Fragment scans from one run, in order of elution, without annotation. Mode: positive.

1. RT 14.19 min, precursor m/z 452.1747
strong (>30%): 452.175
medium (5-30%): 50.006 70.889 70.962 197.091 316.797 334.807 361.795 379.804 406.791 424.802 437.952 443.376

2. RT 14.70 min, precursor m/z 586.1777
strong (>30%): 93.037 359.029 491.104
medium (5-30%): 70.923 73.047 75.027 91.058 99.062 110.844 110.890 342.997 361.006 443.409 549.321

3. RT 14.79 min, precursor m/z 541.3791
strong (>30%): 541.379
medium (5-30%): 70.956 70.959 71.878 145.114 249.299 269.127 281.130 442.754 520.578

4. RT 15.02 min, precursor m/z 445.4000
strong (>30%): 62.061 338.342
medium (5-30%): 165.048 321.315 325.728 384.341

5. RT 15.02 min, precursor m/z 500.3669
strong (>30%): 336.326 500.366
medium (5-30%): 126.092 318.791 426.798
weak (<5%): 110.886 180.163 184.194 197.166 258.102 336.801 381.801 408.789

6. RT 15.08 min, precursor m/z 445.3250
strong (>30%): 445.324
medium (5-30%): 62.061 338.341
weak (<5%): 70.944 131.927 164.040 165.048 201.989 431.978 442.809

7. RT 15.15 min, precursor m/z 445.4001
strong (>30%): 62.061 338.342
medium (5-30%): 50.080 70.976 165.047 196.949 197.088 248.959 301.797 303.304 321.316 338.235 442.944

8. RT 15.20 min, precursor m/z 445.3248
strong (>30%): 445.324
medium (5-30%): 62.061 338.342
weak (<5%): 56.970 89.904 107.968 199.951 301.031 415.156 422.951 443.262

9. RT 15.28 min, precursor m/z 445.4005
strong (>30%): 62.061 338.341
medium (5-30%): 52.898 72.920 89.940 112.893 178.971

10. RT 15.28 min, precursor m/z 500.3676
strong (>30%): 336.326 500.367
medium (5-30%): 318.790 336.803 363.789 408.786 426.799
weak (<5%): 60.903 91.964 126.092 179.950 186.971 496.421

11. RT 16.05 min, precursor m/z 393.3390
strong (>30%): 322.253 393.341
medium (5-30%): 197.095 266.924 350.283
weak (<5%): 70.964 169.205 197.030 308.973 325.869 378.313

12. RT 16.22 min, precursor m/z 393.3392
strong (>30%): 322.253
medium (5-30%): 131.973 196.797 196.997 232.133 248.032 249.055 266.924 308.972 322.091 393.340
weak (<5%): 63.961

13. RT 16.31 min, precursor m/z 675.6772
strong (>30%): 338.342
medium (5-30%): 69.071 83.086 303.304 321.315 338.302 444.262
weak (<5%): 57.071 71.086 81.070 97.101 100.077 111.118 121.102 125.096 131.992 171.932 175.908 549.101 599.714 638.118

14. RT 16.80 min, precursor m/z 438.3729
strong (>30%): 294.222
medium (5-30%): 57.071 131.989 197.011 292.207 406.346

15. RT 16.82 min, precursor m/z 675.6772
strong (>30%): 338.342
medium (5-30%): 83.086 149.132 249.285 287.154 303.305 321.315 443.161 530.918
weak (<5%): 69.070 71.086 79.109 97.101 197.161 281.955 637.394

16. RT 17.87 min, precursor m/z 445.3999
strong (>30%): 62.061 338.342
medium (5-30%): 50.073 110.904 119.144 129.958 131.993 197.162 249.814 256.078 321.316

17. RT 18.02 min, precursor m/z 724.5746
strong (>30%): 62.061 495.266 551.328 607.390 663.453
medium (5-30%): 439.202 496.268 552.332 608.396 664.457
weak (<5%): 60.956 70.999 74.012 84.006 100.112 199.148 428.072 464.242 521.322 638.605 711.582

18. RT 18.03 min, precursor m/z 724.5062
strong (>30%): 62.061 495.267 551.327 607.391 663.454
medium (5-30%): 439.205 552.333 608.393 664.459 724.500
weak (<5%): 70.941 95.086 194.915 196.918 197.184 202.026 261.874 317.203 380.197 444.286 496.270 712.901

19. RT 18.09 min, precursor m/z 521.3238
strong (>30%): 98.985 173.021 247.058
medium (5-30%): 110.032 110.886 155.009 197.188 210.174 222.828 302.929 330.844 448.878
weak (<5%): 70.910

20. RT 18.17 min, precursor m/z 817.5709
strong (>30%): 269.040 543.308 817.567
medium (5-30%): 131.859 176.992 195.004 325.745 573.463 639.365 711.941 712.828
weak (<5%): 118.866 183.952 209.006 244.129 531.253

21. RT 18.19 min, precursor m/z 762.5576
strong (>30%): 100.113
medium (5-30%): 66.988 70.993 131.955 197.025 197.780 205.763 442.939 712.745 762.566

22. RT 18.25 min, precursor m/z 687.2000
strong (>30%): 73.047 91.058 241.093 325.676 357.070 358.067 359.030 360.031 361.029 362.025 429.089 430.088 431.086 432.086 443.720 687.199
medium (5-30%): 167.055 197.079 226.044 240.097 249.246 326.118 330.108 356.076

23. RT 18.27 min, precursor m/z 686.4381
strong (>30%): 361.026 431.087 686.439
medium (5-30%): 73.047 91.058 167.055 225.042 239.095 241.092 285.010 299.061 355.069 356.071 357.068 359.028 360.029 429.089 430.090
weak (<5%): 149.045 221.084 226.043 227.040 240.095 300.062 301.060 341.014 420.995 432.088

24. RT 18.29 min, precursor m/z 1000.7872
strong (>30%): 495.266 551.328 607.391 663.454
medium (5-30%): 997.318
weak (<5%): 70.960 196.988 249.902 439.202 443.455 571.417 638.648

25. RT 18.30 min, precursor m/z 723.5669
strong (>30%): 495.265 551.328 607.391 663.453
medium (5-30%): 62.061 439.200
weak (<5%): 70.899 249.171 277.314 488.398 519.346 640.241

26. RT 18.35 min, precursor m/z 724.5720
strong (>30%): 62.061 495.266 551.329 607.392 663.454
medium (5-30%): 439.202 496.267 552.332 608.392 664.457
weak (<5%): 57.071 76.060 81.070 86.910 95.086 195.173 249.265 264.909 625.918 711.417

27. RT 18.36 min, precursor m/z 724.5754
strong (>30%): 62.061 495.266 551.329 607.392 663.454
medium (5-30%): 439.203 496.271 552.330 608.393 664.459
weak (<5%): 97.909 119.085 533.631 582.931 657.506 712.713

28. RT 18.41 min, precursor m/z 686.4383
strong (>30%): 73.047 91.058 239.095 357.068 359.028 361.026 429.088 430.089 431.087
medium (5-30%): 149.045 167.055 221.084 225.043 226.043 227.040 240.095 241.092 285.010 287.006 299.062 300.063 301.058 355.070 356.070 360.029 420.993 432.086 686.438

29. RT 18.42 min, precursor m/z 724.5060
strong (>30%): 62.061 495.267 551.329 607.391 663.454
medium (5-30%): 131.915 197.084 552.335 608.395 638.518 664.454 712.792 724.510
weak (<5%): 64.036 163.207 196.889 299.091 325.859 470.180 565.973

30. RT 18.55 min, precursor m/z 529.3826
strong (>30%): 431.309 529.383
medium (5-30%): 70.946 110.865 131.977 148.980 162.907 197.127 223.254 284.699 325.800 380.655 401.034 446.418

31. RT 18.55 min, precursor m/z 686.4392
strong (>30%): 686.437
medium (5-30%): 51.006 73.048 249.130 325.749 355.070 357.670 359.027 361.025 422.191 429.086 431.086 443.444 627.876 662.558

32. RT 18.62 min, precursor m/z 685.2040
strong (>30%): 91.058 99.019 139.890 199.814 247.109 311.174 326.022 355.072 356.070 359.028 429.090 430.090 598.301 685.199

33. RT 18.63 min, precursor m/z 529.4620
strong (>30%): 431.309
medium (5-30%): 110.915 196.982 197.060 219.175 325.909 347.902 436.496 529.458

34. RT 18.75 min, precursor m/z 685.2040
strong (>30%): 58.017 91.058 110.856 131.928 184.087 188.916 197.015 249.283 360.027 430.089 444.091 619.651 636.648 638.573 685.209

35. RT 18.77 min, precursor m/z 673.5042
strong (>30%): 291.232 673.504
medium (5-30%): 165.127 347.259 365.269 655.495
weak (<5%): 70.922 196.954 197.028 235.168 309.241 325.730 326.017 400.208 443.158 512.980 637.748 647.309

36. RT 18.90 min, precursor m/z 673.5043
strong (>30%): 291.232 365.268 673.503
medium (5-30%): 165.127 347.259
weak (<5%): 66.047 75.932 110.850 197.108 262.260 276.711 300.295 309.242 321.244 443.392

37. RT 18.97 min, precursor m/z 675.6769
strong (>30%): 338.341
medium (5-30%): 110.845 196.904 196.923 215.218 292.238 303.306 321.317 334.182 637.952
weak (<5%): 50.003

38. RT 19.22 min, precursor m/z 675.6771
strong (>30%): 338.342
medium (5-30%): 97.102 164.861 196.902 197.110 298.276 303.305 321.315 386.180 411.475 443.420 510.732 522.955 637.396 637.788 638.209

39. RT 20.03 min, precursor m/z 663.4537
strong (>30%): 495.266 551.329 607.391 663.453
medium (5-30%): 439.205
weak (<5%): 55.922 57.071 82.989 86.914 123.951 324.251 354.153 443.313

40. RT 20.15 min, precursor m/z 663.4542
strong (>30%): 495.266 551.328 607.391 663.453
medium (5-30%): 439.202
weak (<5%): 57.071 64.921 69.021 70.953 110.909 201.841 249.284 295.816 326.028

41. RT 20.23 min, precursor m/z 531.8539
strong (>30%): 143.016 329.215
medium (5-30%): 55.019 76.882 89.006 107.049 115.021 117.143 131.863 131.936 159.803 161.027 197.119 202.120 220.989 333.091 443.209 500.601 515.411
weak (<5%): 63.899

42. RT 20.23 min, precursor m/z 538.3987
strong (>30%): 281.295 282.275 283.282 299.306 300.309
medium (5-30%): 282.303
weak (<5%): 58.065 325.222

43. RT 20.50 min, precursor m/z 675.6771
strong (>30%): 338.341
medium (5-30%): 75.921 121.102 131.887 131.997 249.203 289.353 303.305 321.314 325.931 426.883 637.962
weak (<5%): 70.931

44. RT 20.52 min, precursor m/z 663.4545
strong (>30%): 495.265 551.328 607.392 663.453
medium (5-30%): 439.203
weak (<5%): 69.056 73.067 131.959 176.907 197.221 212.875 221.133 228.949 315.335 325.877 327.771 329.209

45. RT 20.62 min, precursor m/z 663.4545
strong (>30%): 495.265 551.328 607.390 663.451
medium (5-30%): 439.204
weak (<5%): 132.028 159.109 159.816 383.140 443.236 637.915

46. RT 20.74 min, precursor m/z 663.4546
strong (>30%): 495.266 551.328 607.391 663.453
medium (5-30%): 439.203 637.375 638.492 638.928 639.276
weak (<5%): 57.003 173.889 224.931 254.150 429.107 457.238 644.572

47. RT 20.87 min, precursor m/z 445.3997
strong (>30%): 62.061 338.341
medium (5-30%): 66.088 70.951 131.925 321.316 443.260

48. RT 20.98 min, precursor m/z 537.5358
strong (>30%): 281.295 282.279 299.305 537.534
medium (5-30%): 62.061 123.059 155.971 214.262 440.719

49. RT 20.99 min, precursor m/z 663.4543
strong (>30%): 495.266 551.328 607.392 663.453
medium (5-30%): 439.203 495.197
weak (<5%): 57.070 216.928 531.242 551.094 565.907

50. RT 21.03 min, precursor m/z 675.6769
strong (>30%): 338.342
medium (5-30%): 83.086 131.917 142.044 197.146 223.744 298.899 303.306 306.165 321.316 325.850 338.303 416.445 438.193 442.694 443.367 443.805 514.117 557.962

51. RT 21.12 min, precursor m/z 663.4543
strong (>30%): 495.265 551.329 607.392 663.453
medium (5-30%): 439.202 551.414
weak (<5%): 61.028 84.930 100.887 119.939 131.939 197.187 204.886 325.769 325.913 326.055 436.696 635.125 639.001

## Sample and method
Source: Natronolimnobius innermongolicus
Acquired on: Q Exactive
Sample: material: archaeal cells, intact polar lipids; strain: JCM 12255
Data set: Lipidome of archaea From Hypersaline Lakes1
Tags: hypersaline lakes, lipids, archaea, sulfur-respiring haloarchaea
